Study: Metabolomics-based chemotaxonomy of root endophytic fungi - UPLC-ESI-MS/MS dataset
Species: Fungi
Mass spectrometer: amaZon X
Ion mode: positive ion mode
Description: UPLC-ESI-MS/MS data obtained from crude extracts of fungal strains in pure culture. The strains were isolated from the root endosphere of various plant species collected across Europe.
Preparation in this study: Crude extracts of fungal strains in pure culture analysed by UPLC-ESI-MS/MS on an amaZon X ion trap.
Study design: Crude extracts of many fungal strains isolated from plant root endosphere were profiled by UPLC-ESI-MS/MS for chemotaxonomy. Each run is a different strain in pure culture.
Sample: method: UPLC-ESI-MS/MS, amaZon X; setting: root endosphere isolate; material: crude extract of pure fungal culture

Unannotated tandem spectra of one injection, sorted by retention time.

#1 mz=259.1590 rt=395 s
- s [>40%]: 241.137
- m [10-40%]: 187.008, 191.018, 216.991, 229.021, 239.053
- w [<10%]: 173.923, 188.986

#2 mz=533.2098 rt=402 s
- s [>40%]: 284.959, 471.041, 496.965, 514.991
- m [10-40%]: 453.052, 454.040, 472.028, 487.032, 489.037, 498.000, 513.997, 516.009, 516.926
- w [<10%]: 286.017, 312.962, 436.065, 455.065, 455.961, 459.991, 469.060, 473.053, 474.113, 474.906, 487.999, 490.031, 496.080, 501.953, 503.962

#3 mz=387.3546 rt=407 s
- s [>40%]: 229.115
- m [10-40%]: 230.094, 369.149
- w [<10%]: 162.965, 247.101, 341.179, 370.166

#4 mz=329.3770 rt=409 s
- s [>40%]: 293.151, 311.158
- m [10-40%]: 119.123, 145.124, 147.100, 187.183, 189.133, 273.125, 294.155, 312.132
- w [<10%]: 133.162, 159.127, 161.105, 185.143, 199.159, 203.176, 221.087, 235.065, 237.092, 247.107, 251.091, 255.095, 265.153, 269.133, 275.142, 283.197, 287.100, 301.162

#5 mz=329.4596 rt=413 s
- s [>40%]: 293.180, 311.153
- m [10-40%]: 147.127, 187.141, 189.173, 251.237, 255.125, 273.046, 275.177, 294.127, 312.164
- w [<10%]: 119.086, 133.076, 141.120, 145.074, 159.089, 183.057, 199.125, 201.088, 203.120, 211.110, 219.024, 237.052, 247.059, 265.165, 266.089, 269.119, 287.106

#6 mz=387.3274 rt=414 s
- s [>40%]: 229.089, 371.124
- m [10-40%]: 230.075, 369.171, 370.084
- w [<10%]: 157.022, 162.959, 173.053, 202.116, 229.856, 247.191, 248.119, 272.112, 274.115, 283.991, 307.910, 323.148, 327.178, 336.022, 336.959, 350.092, 353.032, 356.178, 360.905, 363.835, 366.084, 367.959, 368.268

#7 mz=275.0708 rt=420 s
- s [>40%]: 255.094, 256.022, 256.995
- m [10-40%]: 160.053, 163.085, 187.113, 213.076, 214.984, 227.096, 228.975, 232.084, 233.074, 242.991
- w [<10%]: 137.022, 144.106, 171.116, 201.115, 202.990, 205.080, 211.121, 219.016, 221.116, 231.055, 236.996, 239.085, 245.115, 246.935, 259.147

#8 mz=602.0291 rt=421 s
- s [>40%]: 582.962, 584.004, 585.006
- m [10-40%]: 305.095, 319.160, 340.977, 422.002, 446.018, 465.135, 487.041, 522.985, 539.102, 540.953, 548.885, 555.927, 556.984, 558.884, 559.925, 560.868, 565.017, 566.015, 567.154, 569.019, 572.898, 573.953, 582.206, 583.138, 585.940

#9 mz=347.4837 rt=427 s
- s [>40%]: 329.151
- m [10-40%]: 311.150, 330.165
- w [<10%]: 145.095, 147.085, 161.084, 187.040, 189.130, 201.134, 203.109, 211.076, 219.069, 221.174, 233.083, 237.075, 247.034, 265.049, 273.111, 289.077, 293.117, 312.136, 328.177

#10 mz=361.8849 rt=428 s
- s [>40%]: 325.137, 327.141, 343.130, 345.125
- m [10-40%]: 189.188, 201.084, 219.134, 221.107, 223.123, 235.067, 283.127, 297.150, 307.129, 309.121, 311.140, 315.166, 317.172, 326.135, 344.077
- w [<10%]: 187.056, 199.086, 203.061, 204.996, 215.078, 243.166, 245.081, 248.993, 298.131

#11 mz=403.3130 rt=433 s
- s [>40%]: 385.112
- m [10-40%]: 287.095, 301.124, 386.100, 387.167
- w [<10%]: 184.866, 236.958, 245.053, 271.172, 299.991, 301.935, 302.148, 303.116, 309.146, 314.116, 317.074, 319.272, 329.178, 330.187, 343.053, 367.030, 367.232, 384.120

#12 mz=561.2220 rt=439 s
- s [>40%]: 340.964, 497.004, 515.019, 524.989, 542.983
- m [10-40%]: 203.016, 312.998, 341.959, 497.987, 499.056, 501.013, 502.022, 515.995, 517.110, 525.992, 543.963
- w [<10%]: 339.003, 366.994, 484.121, 499.990, 502.984, 526.982, 533.008, 544.988

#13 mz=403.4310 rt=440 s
- s [>40%]: 385.144, 387.072
- m [10-40%]: 301.150, 386.138
- w [<10%]: 178.950, 229.143, 271.111, 272.125, 303.169, 321.004, 339.143, 341.159, 359.135, 367.169, 368.253, 383.115, 384.113

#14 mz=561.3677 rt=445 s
- s [>40%]: 340.980, 497.003, 515.019, 524.991, 542.977
- m [10-40%]: 313.005, 498.026, 499.022, 501.001, 516.037, 516.996, 526.006, 543.977, 544.960
- w [<10%]: 203.023, 313.968, 339.000, 341.992, 366.939, 471.042, 475.045, 481.036, 499.997, 501.935, 503.017, 518.059, 527.019, 541.902

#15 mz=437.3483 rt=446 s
- s [>40%]: 394.139, 395.108, 419.113
- m [10-40%]: 377.063, 418.210, 420.085
- w [<10%]: 179.073, 227.101, 279.061, 283.134, 299.011, 307.151, 313.139, 361.249, 364.060, 367.148, 375.115, 378.086, 381.967, 391.092, 395.985, 400.097, 401.199, 403.151, 405.074, 407.228, 417.189, 421.106

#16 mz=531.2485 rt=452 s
- s [>40%]: 258.979
- m [10-40%]: 217.011, 260.021, 272.972, 445.027, 512.968
- w [<10%]: 175.039, 244.990, 273.992, 315.000, 443.031, 446.005, 451.090, 456.996, 467.020, 467.986, 469.036, 470.034, 484.995, 486.021, 487.025, 494.972, 513.961

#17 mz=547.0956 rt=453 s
- s [>40%]: 244.995, 246.045, 247.023, 271.022, 273.016, 275.013, 298.998, 300.002, 300.988, 516.997, 526.996, 527.967, 528.987
- m [10-40%]: 203.024, 204.063, 205.039, 289.039, 298.002, 314.987, 499.018, 501.025, 503.038, 509.003, 510.950, 518.011, 519.004, 529.968, 530.961

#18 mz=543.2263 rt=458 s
- s [>40%]: 244.978, 299.000
- m [10-40%]: 174.993, 202.961, 245.969, 296.995, 324.970, 514.968, 515.991, 524.930, 525.933
- w [<10%]: 204.028, 247.024, 284.959, 298.009, 299.971, 300.976, 338.002, 456.928, 482.925, 496.906, 497.891, 498.997, 500.971, 506.996, 516.998, 523.940, 526.936

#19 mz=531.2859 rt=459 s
- s [>40%]: 258.990
- m [10-40%]: 216.996, 260.026, 272.977, 444.983, 512.997
- w [<10%]: 244.962, 273.985, 284.925, 314.955, 315.982, 442.988, 443.900, 446.012, 457.001, 467.003, 467.988, 468.990, 471.900, 484.985, 487.007, 494.970, 496.928, 514.010, 515.045

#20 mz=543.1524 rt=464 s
- s [>40%]: 245.013, 299.002, 506.956, 522.990, 524.008, 524.965
- m [10-40%]: 175.007, 203.027, 296.973, 469.069, 496.977, 507.974, 515.008, 526.010, 527.014
- w [<10%]: 203.979, 245.973, 299.997, 324.974, 336.937, 337.982, 498.096, 499.098, 499.992, 501.015, 508.907, 516.024, 517.010

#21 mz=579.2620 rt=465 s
- s [>40%]: 219.015, 259.020, 355.011, 496.978, 499.000, 542.988, 561.000
- m [10-40%]: 191.030, 243.015, 298.973, 310.962, 314.983, 324.975, 341.013, 360.965, 366.950, 453.006, 471.010, 480.995, 482.022, 490.930, 497.975, 500.033, 514.979, 515.996, 517.018, 524.989, 562.002

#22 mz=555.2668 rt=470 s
- s [>40%]: 526.982
- m [10-40%]: 437.008, 469.016, 483.009, 527.950
- w [<10%]: 437.983, 440.997, 450.969, 452.014, 468.111, 470.046, 484.035, 511.019, 512.012, 512.980, 514.073, 528.994, 539.904

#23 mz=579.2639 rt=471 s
- s [>40%]: 497.037, 499.003, 515.019, 543.003, 561.012
- m [10-40%]: 191.043, 219.047, 259.033, 287.009, 311.003, 324.991, 354.957, 453.087, 470.995, 480.955, 497.992, 500.026, 501.026, 515.980, 516.998, 525.067, 525.991, 532.959, 541.920, 544.049, 545.023, 560.042, 562.001

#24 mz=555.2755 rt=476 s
- s [>40%]: 494.999, 510.987, 527.002
- m [10-40%]: 436.965, 441.056, 450.990, 469.021, 483.016, 512.999, 527.994, 528.983, 537.023, 538.994
- w [<10%]: 307.017, 438.039, 442.085, 452.048, 468.063, 470.005, 484.082, 485.056, 501.064, 508.975, 511.968, 514.036, 536.006, 538.013, 540.121

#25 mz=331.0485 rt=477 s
- s [>40%]: 313.145
- m [10-40%]: 295.143, 314.158
- w [<10%]: 109.090, 121.110, 133.054, 147.084, 157.027, 187.115, 189.141, 191.057, 191.226, 199.113, 203.054, 211.103, 221.053, 235.123, 239.089, 253.086, 257.165, 269.170, 271.147, 275.056, 277.130, 296.140, 311.093, 312.147

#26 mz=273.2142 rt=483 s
- s [>40%]: 196.959, 230.971, 240.962, 257.989
- m [10-40%]: 147.178, 147.990, 170.959, 180.834, 184.887, 187.084, 197.991, 200.998, 205.157, 213.934, 214.092, 227.084, 229.868, 242.991, 253.152, 258.920
- w [<10%]: 199.177, 211.083, 213.111, 216.955, 243.253, 254.084

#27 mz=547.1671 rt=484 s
- s [>40%]: 324.940, 482.948, 500.956, 528.976
- m [10-40%]: 216.928, 273.047, 275.045, 439.013, 455.037, 457.000, 459.065, 461.058, 461.995, 466.931, 473.033, 479.006, 479.922, 483.936, 485.016, 486.988, 501.986, 503.044, 510.960, 511.121, 512.033, 527.959, 529.956, 531.083

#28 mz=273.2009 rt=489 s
- s [>40%]: 254.135, 255.166, 257.998
- m [10-40%]: 186.084, 189.053, 213.932, 226.053, 227.012, 228.869, 232.195, 241.009
- w [<10%]: 192.803, 195.240, 205.022, 209.115, 213.053, 229.011, 231.084, 240.115, 243.085, 246.053

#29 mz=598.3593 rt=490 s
- s [>40%]: 554.908, 555.887
- m [10-40%]: 373.794, 556.025, 556.977, 567.845, 568.992, 569.946, 580.900, 582.016
- w [<10%]: 258.959, 344.942, 365.994, 367.832, 368.102, 369.373, 376.803, 387.147, 397.885, 513.032, 520.116, 535.267, 553.978, 563.030, 579.092, 579.986, 581.176, 595.868

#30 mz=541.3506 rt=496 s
- s [>40%]: 522.994
- m [10-40%]: 496.991, 523.957
- w [<10%]: 498.006, 524.977

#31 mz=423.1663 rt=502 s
- s [>40%]: 403.152, 405.212
- m [10-40%]: 227.205, 263.108, 265.121, 309.147, 325.117, 335.032, 353.161, 377.250, 385.223, 386.162, 387.176, 404.109, 405.961
- w [<10%]: 185.040, 213.050, 267.160, 283.132, 289.124, 295.074, 297.186, 311.115, 317.076, 321.071, 340.990, 389.169, 401.074

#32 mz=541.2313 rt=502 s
- s [>40%]: 522.963
- m [10-40%]: 496.983, 523.965
- w [<10%]: 497.991, 524.939

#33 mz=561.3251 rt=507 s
- s [>40%]: 496.955, 499.026, 542.975
- m [10-40%]: 481.017, 498.029, 499.993, 515.041, 525.013, 543.950
- w [<10%]: 244.954, 272.916, 299.005, 312.991, 453.031, 468.962, 471.057, 475.011, 482.044, 483.039, 487.064, 488.043, 501.064, 507.025, 515.989, 516.965, 518.957, 525.941, 545.026

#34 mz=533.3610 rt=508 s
- s [>40%]: 515.012
- m [10-40%]: 469.023, 497.059, 515.959
- w [<10%]: 219.002, 453.018, 454.028, 456.020, 470.002, 471.030, 489.091, 497.968, 517.000

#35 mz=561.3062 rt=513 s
- s [>40%]: 497.013, 542.976
- m [10-40%]: 273.017, 471.053, 481.025, 482.022, 487.067, 497.994, 499.029, 500.012, 514.965, 524.997, 543.970, 545.012
- w [<10%]: 203.041, 244.992, 287.009, 312.970, 324.926, 452.987, 457.088, 475.142, 488.006, 500.957, 506.958, 515.994, 517.047, 525.949

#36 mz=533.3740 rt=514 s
- s [>40%]: 515.001, 516.002
- m [10-40%]: 496.986, 516.941
- w [<10%]: 175.107, 446.030, 453.054, 453.974, 456.011, 457.075, 469.005, 470.081, 471.039, 487.066, 489.016, 490.979, 513.980, 517.095

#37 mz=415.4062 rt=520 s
- s [>40%]: 119.078
- m [10-40%]: 133.065, 277.021, 295.026, 397.155, 398.154
- w [<10%]: 115.087, 117.038, 120.095, 127.022, 134.049, 145.018, 151.046, 189.112, 247.036, 251.117, 253.236, 258.996, 271.183, 278.049, 279.083, 280.113, 296.075, 396.154

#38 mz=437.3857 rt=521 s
- s [>40%]: 303.058
- m [10-40%]: 304.033, 305.121, 417.137, 418.172, 419.174
- w [<10%]: 189.004, 197.059, 231.064, 243.031, 249.022, 259.067, 281.133, 317.018, 337.122, 347.167, 367.263, 376.132, 377.141, 389.188, 393.061, 394.137, 395.179, 401.120, 403.114, 407.159, 408.270, 420.114

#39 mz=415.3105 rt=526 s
- s [>40%]: 119.095, 295.087, 383.117
- m [10-40%]: 133.086, 271.186, 277.144, 279.124, 296.109, 396.129, 397.109, 398.147
- w [<10%]: 115.123, 117.076, 120.029, 127.053, 247.029, 251.192, 253.040, 259.052, 269.180, 297.011, 368.160, 370.068, 373.171, 379.171, 384.143, 387.208, 395.236

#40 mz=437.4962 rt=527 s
- s [>40%]: 303.062, 391.214, 418.161, 419.151, 421.189
- m [10-40%]: 227.058, 245.090, 267.076, 273.087, 279.070, 281.158, 283.113, 285.084, 291.082, 304.097, 305.059, 317.083, 335.135, 365.269, 367.151, 373.254, 377.263, 379.119, 389.013, 392.171, 393.220, 403.112, 420.206

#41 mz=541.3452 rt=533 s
- s [>40%]: 498.954, 512.988
- m [10-40%]: 485.011, 499.961, 513.979, 522.969, 524.980, 525.952
- w [<10%]: 463.027, 469.986, 471.001, 486.017, 490.957, 497.972, 501.032, 514.963, 523.963, 526.906

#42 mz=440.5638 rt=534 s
- s [>40%]: 283.125, 421.211
- m [10-40%]: 284.137, 285.186, 295.172, 311.177, 393.222, 403.186, 422.223, 423.255
- w [<10%]: 225.180, 233.072, 245.191, 253.063, 259.091, 265.139, 267.117, 281.132, 286.125, 297.205, 309.160, 325.199, 365.180, 385.264, 395.133, 404.228, 405.272, 424.214

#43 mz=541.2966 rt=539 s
- s [>40%]: 498.959, 512.953
- m [10-40%]: 270.911, 285.059, 484.986, 499.986, 514.031, 522.995, 524.949, 525.970
- w [<10%]: 273.072, 323.093, 324.956, 469.987, 471.034, 484.060, 486.013, 487.037, 491.038, 497.076, 498.018, 500.995, 508.955, 510.019, 514.991, 522.183, 523.945, 526.882

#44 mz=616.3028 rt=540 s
- s [>40%]: 597.963
- m [10-40%]: 375.940, 597.140, 598.973, 600.045
- w [<10%]: 272.969, 284.904, 315.070, 343.176, 357.961, 376.925, 579.178, 596.906, 601.107

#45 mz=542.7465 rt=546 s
- s [>40%]: 524.973
- m [10-40%]: 523.019, 523.997, 525.987
- w [<10%]: 498.965, 507.967, 508.950, 526.961

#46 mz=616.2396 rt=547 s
- s [>40%]: 597.105, 597.974, 599.045
- m [10-40%]: 343.135, 579.130, 581.159
- w [<10%]: 201.128, 261.146, 269.080, 273.029, 284.962, 311.143, 325.054, 327.128, 329.126, 375.984, 385.173, 409.036, 414.984, 471.186, 513.172, 555.013, 557.170, 559.005, 561.179, 580.129, 580.675, 599.968

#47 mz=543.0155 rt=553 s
- s [>40%]: 524.980, 526.977
- m [10-40%]: 273.034, 489.033, 499.004, 517.029, 523.044, 524.016, 525.996
- w [<10%]: 191.026, 216.988, 243.028, 244.973, 256.968, 285.045, 298.997, 327.020, 409.318, 445.130, 471.042, 473.115, 484.913, 499.975, 501.048, 507.019, 513.023, 513.968, 514.987

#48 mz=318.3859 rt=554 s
- s [>40%]: 106.128, 189.162, 282.283, 299.172, 300.205, 301.102
- m [10-40%]: 108.134, 120.022, 155.115, 156.053, 181.002, 203.178, 207.058, 227.084, 239.087, 249.053, 252.209, 261.017, 265.210, 275.194, 281.143, 291.147, 298.199
- w [<10%]: 145.146, 221.990, 262.116

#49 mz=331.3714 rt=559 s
- s [>40%]: 295.152, 313.157
- m [10-40%]: 189.170, 296.163, 314.178
- w [<10%]: 109.146, 121.119, 147.083, 149.101, 161.103, 187.091, 191.100, 199.143, 201.173, 203.164, 221.115, 223.077, 239.091, 253.193, 257.126, 267.226, 275.104, 277.152

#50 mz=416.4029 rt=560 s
- s [>40%]: 398.180
- m [10-40%]: 170.040, 297.101, 385.096, 399.143
- w [<10%]: 120.012, 155.078, 211.111, 225.044, 229.123, 251.070, 252.057, 253.165, 269.170, 271.085, 273.085, 279.109, 280.133, 334.039, 352.160, 370.082, 385.226, 388.229, 397.084, 397.448, 400.254

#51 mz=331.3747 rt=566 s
- s [>40%]: 295.175, 313.161
- m [10-40%]: 189.155, 277.128, 314.188
- w [<10%]: 109.074, 119.131, 147.092, 157.075, 161.128, 185.088, 187.130, 191.098, 201.105, 203.106, 215.164, 221.053, 223.051, 225.126, 231.093, 235.152, 239.092, 253.099, 267.106, 284.196, 285.203, 296.188, 311.122
